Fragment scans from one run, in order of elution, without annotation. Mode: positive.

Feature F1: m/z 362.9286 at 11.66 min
strong (>30%): 123.081 158.966 179.141 192.893 206.920 226.949 230.059 232.058 233.067 313.088
medium (5-30%): 104.965 122.981 149.123 150.129 180.150 205.112 230.229 251.189 301.168 319.697 331.261 341.065 361.249

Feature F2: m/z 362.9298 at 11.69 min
strong (>30%): 90.975 123.078 158.960 159.970 161.025 163.148 179.144 230.064 231.061 240.056 242.062 273.198 293.172 361.130 361.239
medium (5-30%): 149.138 161.080 173.134 213.017 216.043 226.951 228.954 232.058 322.168 337.901 344.230

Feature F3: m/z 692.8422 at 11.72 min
strong (>30%): 200.951 226.953 265.961
medium (5-30%): 90.977 158.966 181.083 197.978 214.993 216.922 218.911 228.953 243.940 264.967 271.125 284.908 294.949 301.139 336.928 352.900 362.932 383.205 404.909 420.911 421.888 430.905 617.885 627.524 641.616

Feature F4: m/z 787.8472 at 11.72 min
strong (>30%): 226.951
medium (5-30%): 107.965 158.964 172.798 174.966 243.938 244.922 244.948 270.981 294.936 310.926 312.925 362.926 378.906 379.909 380.957 430.923 445.805 446.901 447.904 472.938 479.862 482.827 526.856 532.876 583.708 666.822 784.662

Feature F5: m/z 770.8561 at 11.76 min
strong (>30%): 226.951 294.938 362.923 430.912
medium (5-30%): 132.988 158.965 184.076 186.074 227.954 251.088 258.914 265.965 270.977 352.899 362.247 363.928 364.928 381.216 422.869 428.284 430.825 432.914 437.876 498.909 500.342 670.927 680.845 754.484

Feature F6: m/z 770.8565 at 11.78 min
strong (>30%): 226.952 362.924 430.912
medium (5-30%): 150.126 158.963 184.076 200.957 218.914 222.231 227.951 228.953 242.921 265.959 276.876 277.135 294.941 353.910 362.683 431.913 447.899 462.869 528.043 566.892 598.805 621.996 655.822 701.406 734.864

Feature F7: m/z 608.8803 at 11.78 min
strong (>30%): 200.951 226.951
medium (5-30%): 135.003 158.961 181.086 195.057 203.070 216.917 237.110 238.174 249.916 265.972 268.935 269.995 313.259 336.930 339.075 380.964 390.984 392.958 393.298 394.443 436.229 447.907 457.200 519.844 569.372 592.520

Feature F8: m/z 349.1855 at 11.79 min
strong (>30%): 123.084 148.972 150.123 151.076 158.967 177.096 179.143 218.038 242.058 251.214 321.135 333.145
medium (5-30%): 232.056

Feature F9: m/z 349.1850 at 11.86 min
strong (>30%): 349.183
medium (5-30%): 120.081 148.112 165.152 179.143 216.048 216.098 255.043 291.150 317.133 347.156

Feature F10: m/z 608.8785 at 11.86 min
strong (>30%): 200.951
medium (5-30%): 132.984 135.001 158.960 226.952 230.933 241.974 252.870 265.955 268.939 294.952 305.159 336.925 355.899 397.280 404.940 405.112 408.661 430.914 542.883 605.385 606.404
weak (<5%): 356.064 457.321 475.218 533.171 577.442 583.882

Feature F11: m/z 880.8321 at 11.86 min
strong (>30%): 217.104 218.106
medium (5-30%): 214.993 219.104 226.947 294.936 362.923 429.160 431.910 447.912 489.885 498.912 536.909 538.805 540.887 545.246 566.886 606.766 608.872 666.854 676.873 693.457 717.182 735.855 744.822 746.316 757.147 811.616

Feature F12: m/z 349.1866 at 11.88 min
strong (>30%): 349.184
medium (5-30%): 213.011 329.048 330.100 346.053 347.149 347.175

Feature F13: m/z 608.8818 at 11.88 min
strong (>30%): 200.952 336.928
medium (5-30%): 200.980 226.953 245.077 265.958 268.935 270.978 279.191 285.131 305.201 336.965 337.930 338.959 379.910 385.285 401.947 404.916 411.148 443.175 462.858 472.908 473.052 474.954 565.341 572.270 602.837 605.418

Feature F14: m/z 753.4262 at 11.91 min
strong (>30%): 685.437
medium (5-30%): 158.962 200.953 216.918 226.951 229.855 248.162 265.951 275.895 279.098 336.976 345.894 346.872 362.924 393.300 415.205 470.826 530.872 574.849 686.438 687.448 688.442 689.570 703.467 709.396 710.394 711.360 711.392

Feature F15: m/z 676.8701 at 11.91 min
strong (>30%): 200.953 336.926 404.915
medium (5-30%): 152.005 174.961 226.949 247.898 265.965 268.958 270.974 281.941 323.989 337.927 361.277 362.928 399.075 406.906 430.922 431.911 468.281 472.904 474.946 540.896 542.941 608.867 626.594 673.919 674.431

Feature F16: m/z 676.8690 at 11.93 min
strong (>30%): 200.951 404.910
medium (5-30%): 107.965 134.998 158.965 197.979 200.797 201.955 226.955 243.950 266.960 268.938 270.987 336.001 336.925 339.160 341.300 378.917 385.957 430.922 446.924 472.922 480.827 486.178 488.885 493.242 605.380 663.469

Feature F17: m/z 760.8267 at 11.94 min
strong (>30%): 158.964 200.949 216.922 226.951 336.928 352.893 362.921 420.887
medium (5-30%): 217.948 218.918 227.955 248.945 265.966 273.184 284.910 294.946 350.990 366.908 422.875 429.292 446.903 459.886 489.902 498.909 623.399 650.850 724.893 758.639

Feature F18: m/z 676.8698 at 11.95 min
strong (>30%): 200.952 216.924 226.948 336.927
medium (5-30%): 129.984 135.004 136.003 158.960 174.950 183.103 232.919 243.950 266.970 268.939 277.888 285.178 310.926 320.862 333.129 343.315 345.224 390.298 403.268 404.924 411.878 472.903 485.372 490.427

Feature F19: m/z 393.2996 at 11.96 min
strong (>30%): 129.986 132.987 159.116 179.070 179.144 224.197 255.014 264.142 281.176 295.147 312.325 335.190 345.242 391.192
medium (5-30%): 296.150

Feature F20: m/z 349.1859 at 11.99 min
strong (>30%): 349.185
medium (5-30%): 164.145 230.047 293.221 332.155
weak (<5%): 330.004

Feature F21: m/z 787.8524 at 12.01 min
strong (>30%): 158.963 226.951 362.927
medium (5-30%): 124.049 129.983 200.954 243.941 251.132 294.940 378.914 379.914 381.185 401.211 404.911 420.887 430.918 447.904 448.063 488.048 515.904 516.998 567.887 582.873 631.177 640.557 692.826 785.697 785.999

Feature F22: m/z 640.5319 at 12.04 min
strong (>30%): 385.271 386.271
medium (5-30%): 107.963 158.967 200.949 216.920 217.119 217.947 232.903 249.184 258.937 273.144 281.068 283.251 327.897 353.118 368.877 371.166 376.901 378.915 384.250 387.282 404.295 446.406 446.914 450.029 524.378 637.534

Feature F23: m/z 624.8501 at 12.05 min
strong (>30%): 158.960 200.952 216.921 226.950 294.940
medium (5-30%): 129.997 172.955 218.917 237.064 270.981 283.982 284.898 311.308 314.187 327.148 336.924 352.206 352.897 353.907 359.002 385.273 429.283 472.912 488.876 490.862 530.856 621.456 622.529

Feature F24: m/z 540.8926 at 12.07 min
strong (>30%): 200.952
medium (5-30%): 107.966 124.056 129.984 158.973 198.959 216.929 226.954 227.958 227.979 261.967 270.975 282.278 283.285 298.906 308.884 312.877 365.206 367.281 374.102 381.152 417.296 445.263 446.915 473.298 523.382
weak (<5%): 353.193

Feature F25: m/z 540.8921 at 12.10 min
strong (>30%): 200.950
medium (5-30%): 129.981 132.989 134.998 158.971 159.966 173.079 178.916 197.973 200.978 201.051 216.927 221.153 226.950 252.962 253.175 265.094 337.931 378.163 412.165 457.326 475.228 524.417 539.301 539.365
weak (<5%): 201.102 201.195

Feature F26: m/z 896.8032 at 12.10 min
strong (>30%): 226.951 420.883 556.862
medium (5-30%): 158.963 200.961 216.927 294.933 336.943 352.904 352.947 353.059 353.908 354.896 362.937 364.952 379.906 404.914 430.913 472.907 488.870 489.877 489.905 490.867 498.891 557.903 558.889 607.890 692.846

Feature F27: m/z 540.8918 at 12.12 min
strong (>30%): 158.971 200.953
medium (5-30%): 129.986 131.005 132.985 135.003 142.958 192.921 208.898 225.068 226.952 242.926 252.966 266.984 268.146 270.272 294.936 295.938 310.923 317.077 318.865 331.200 336.980 383.211 405.214 455.341 485.272 537.269

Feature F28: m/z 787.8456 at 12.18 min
strong (>30%): 158.963 226.952 243.944 310.930 362.922 379.920 446.906
medium (5-30%): 218.916 228.953 242.938 331.185 336.924 378.919 381.089 389.151 430.081 430.312 447.905 450.047 464.834 514.917 522.850 528.952 530.885 598.861 625.469 736.844 766.574

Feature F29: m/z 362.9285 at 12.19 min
strong (>30%): 158.963 226.953 232.055
medium (5-30%): 90.980 122.099 123.080 141.159 148.116 150.126 157.086 159.968 160.971 176.969 179.139 226.224 230.058 242.057 243.101 245.172 271.249 303.270 307.225 308.236 319.148 320.112 332.242 344.121 361.247

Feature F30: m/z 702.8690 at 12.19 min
strong (>30%): 226.949 362.922
medium (5-30%): 158.964 234.902 261.110 270.997 292.928 294.945 301.077 301.896 311.919 336.920 338.969 352.908 424.099 430.916 431.915 450.818 498.900 622.756
weak (<5%): 135.007 192.914 394.886 427.240 459.894 478.851 633.475 699.548

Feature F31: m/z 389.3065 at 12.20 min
strong (>30%): 123.078 179.142 180.149
medium (5-30%): 95.086 109.101 117.070 119.084 122.071 131.091 135.078 135.118 145.095 148.119 150.095 170.964 203.144 207.140 226.955 229.155 289.144 296.321 313.168 331.267 333.164 334.240 345.219 371.296 387.216

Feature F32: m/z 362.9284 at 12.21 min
strong (>30%): 90.978 123.081 158.964 179.141 226.951 242.053
medium (5-30%): 120.088 159.961 163.153 169.804 180.147 197.151 230.058 231.061 232.061 240.051 241.050 249.157 275.212 297.124 320.143 321.280 344.249 346.113 346.205 347.180 361.181 361.225

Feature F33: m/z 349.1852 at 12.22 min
strong (>30%): 349.186
medium (5-30%): 179.140 196.016 230.061 242.055 281.063 336.145 347.195

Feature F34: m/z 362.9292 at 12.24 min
strong (>30%): 158.965 179.142 226.951 230.061 232.058
medium (5-30%): 109.067 111.078 121.095 123.080 142.958 149.129 150.132 151.129 151.153 192.027 219.131 231.068 240.050 241.047 242.053 246.172 275.166 289.257 304.244 307.226 331.252 344.235 361.244

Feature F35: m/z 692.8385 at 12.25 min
strong (>30%): 216.928 226.954 336.929 352.901 362.927 404.914 420.891 488.871 489.893
medium (5-30%): 154.059 158.961 200.967 281.130 294.944 353.247 353.914 372.910 379.911 419.777 421.902 422.886 446.897 472.937 608.891 625.899 639.570 690.142 690.542

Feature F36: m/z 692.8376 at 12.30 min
strong (>30%): 200.951 216.922 226.948 352.905
medium (5-30%): 158.963 175.954 218.922 227.946 236.115 265.953 270.987 271.978 284.907 286.904 294.935 335.103 353.909 355.950 363.238 393.286 404.914 411.845 421.255 581.345 631.443 643.740 657.920 682.738

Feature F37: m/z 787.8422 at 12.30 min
strong (>30%): 226.948 294.941 362.924 446.904
medium (5-30%): 122.093 190.930 200.954 217.108 243.943 273.134 309.979 311.928 326.914 363.921 368.880 371.204 375.935 378.912 379.912 393.283 395.266 395.318 396.874 447.906 451.165 464.914 472.916 514.890

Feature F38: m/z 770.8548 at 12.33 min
strong (>30%): 226.950 294.939 362.924 430.911 498.902 566.883
medium (5-30%): 158.962 184.067 227.946 295.941 298.865 307.950 363.923 370.028 394.879 412.855 413.264 428.892 432.914 500.985 566.954 634.892 694.353 702.863 704.902 712.675 761.836 768.610

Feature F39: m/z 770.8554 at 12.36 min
strong (>30%): 226.951 362.923
medium (5-30%): 158.963 184.070 209.072 216.927 218.921 244.985 249.149 268.956 294.938 299.057 355.049 359.873 365.277 391.910 396.862 411.247 430.912 437.182 438.864 499.253 502.968 566.895 572.425 582.866 689.551 702.857

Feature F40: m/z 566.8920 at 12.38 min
strong (>30%): 158.963 226.951
medium (5-30%): 90.974 119.003 123.936 200.946 228.949 294.931
weak (<5%): 207.057 213.094 216.922 226.992 227.960 239.955 318.163 318.902 362.920 378.330 378.900 397.289 411.157 430.305 434.841 479.211 482.235 491.363 547.322 564.344

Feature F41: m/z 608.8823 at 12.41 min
strong (>30%): 200.950
medium (5-30%): 158.961 162.018 164.916 177.088 201.953 226.949 249.164 266.975 268.933 269.034 270.970 284.088 320.871 336.923 347.140 362.933 370.188 374.866 389.294 404.902 405.187 405.912 406.261 415.272 424.311 472.915 494.288

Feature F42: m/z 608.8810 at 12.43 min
strong (>30%): 200.951
medium (5-30%): 82.097 132.984 135.001 158.965 159.036 197.967 198.825 201.961 223.119 226.948 243.941 265.956 266.986 270.971 279.157 335.035 336.928 337.937 371.278 379.188 430.914 439.875 447.218 541.303 606.467 606.805 607.325

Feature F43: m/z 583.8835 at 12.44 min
strong (>30%): 158.966 226.951
medium (5-30%): 107.974 135.005 150.122 167.057 175.032 175.960 176.028 242.920 243.941 271.001 294.927 332.124 336.914 338.940 362.946 375.238 378.975 381.295 505.311 510.338 515.296 525.291 529.409 580.674 581.615 582.377

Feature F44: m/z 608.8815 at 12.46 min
strong (>30%): 200.954 226.950
medium (5-30%): 130.957 135.001 158.968 174.951 197.969 201.956 221.036 221.969 226.981 227.122 239.123 243.945 265.965 268.948 270.986 277.180 311.943 325.277 336.927 336.959 337.925 362.930 369.208 384.846 503.397 606.432

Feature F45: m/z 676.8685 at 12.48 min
strong (>30%): 200.954 336.927
medium (5-30%): 135.006 158.967 203.064 216.920 226.959 227.964 252.968 265.956 266.970 267.090 310.936 336.972 338.977 351.206 362.946 378.921 392.258 393.303 397.240 413.868 420.877 424.859 446.865 516.567 540.355 674.512

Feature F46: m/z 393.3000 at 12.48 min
strong (>30%): 97.071 122.064 123.040 151.073 153.022 163.137 179.149 191.102 198.067 213.120 226.952 255.933 256.057 259.066 260.210 261.181 281.172 307.193 322.242 323.168 324.260 333.256 350.274 391.197 393.302

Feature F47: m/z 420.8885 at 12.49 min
strong (>30%): 158.964 216.927
medium (5-30%): 123.040 136.111 142.158 148.962 150.133 198.993 200.960 218.926 226.950 247.136 249.187 251.132 265.142 279.130 294.932 331.268 331.297 350.181 354.162 356.225 359.187 363.216 377.187 405.173 419.167 419.280

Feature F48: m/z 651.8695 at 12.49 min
strong (>30%): 200.954 226.953 242.929
medium (5-30%): 123.949 131.008 132.986 158.966 158.997 167.064 176.065 219.138 243.941 244.986 265.969 268.934 294.942 311.945 316.874 334.951 336.848 379.921 385.277 467.838 472.901 494.579 536.808 553.166 648.462

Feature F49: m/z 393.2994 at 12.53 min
strong (>30%): 129.986 154.085 158.965 177.091 192.943 193.084 197.078 199.128 200.978 204.156 221.117 223.096 226.950 233.113 245.042 251.126 263.160 278.167 325.139 337.158 377.195 378.177 391.192 391.234
medium (5-30%): 343.119

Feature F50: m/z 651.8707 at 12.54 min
strong (>30%): 158.966 226.952 243.941
medium (5-30%): 90.979 106.948 107.963 189.048 200.949 242.929 244.980 271.080 294.949 297.096 311.932 312.961 335.024 336.925 362.939 382.949 430.914 453.282 479.366 523.268 534.348 581.365 589.450 617.836 648.557

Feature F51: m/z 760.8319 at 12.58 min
strong (>30%): 226.949
medium (5-30%): 90.982 158.964 200.951 216.920 217.927 219.095 275.132 284.989 294.935 310.926 331.145 336.926 352.897 352.906 360.902 366.908 404.915 420.881 422.892 423.219 430.931 437.191 474.915 489.907 557.870 567.874 706.864

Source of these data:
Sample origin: Acropora yongei
MS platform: maXis
Sample: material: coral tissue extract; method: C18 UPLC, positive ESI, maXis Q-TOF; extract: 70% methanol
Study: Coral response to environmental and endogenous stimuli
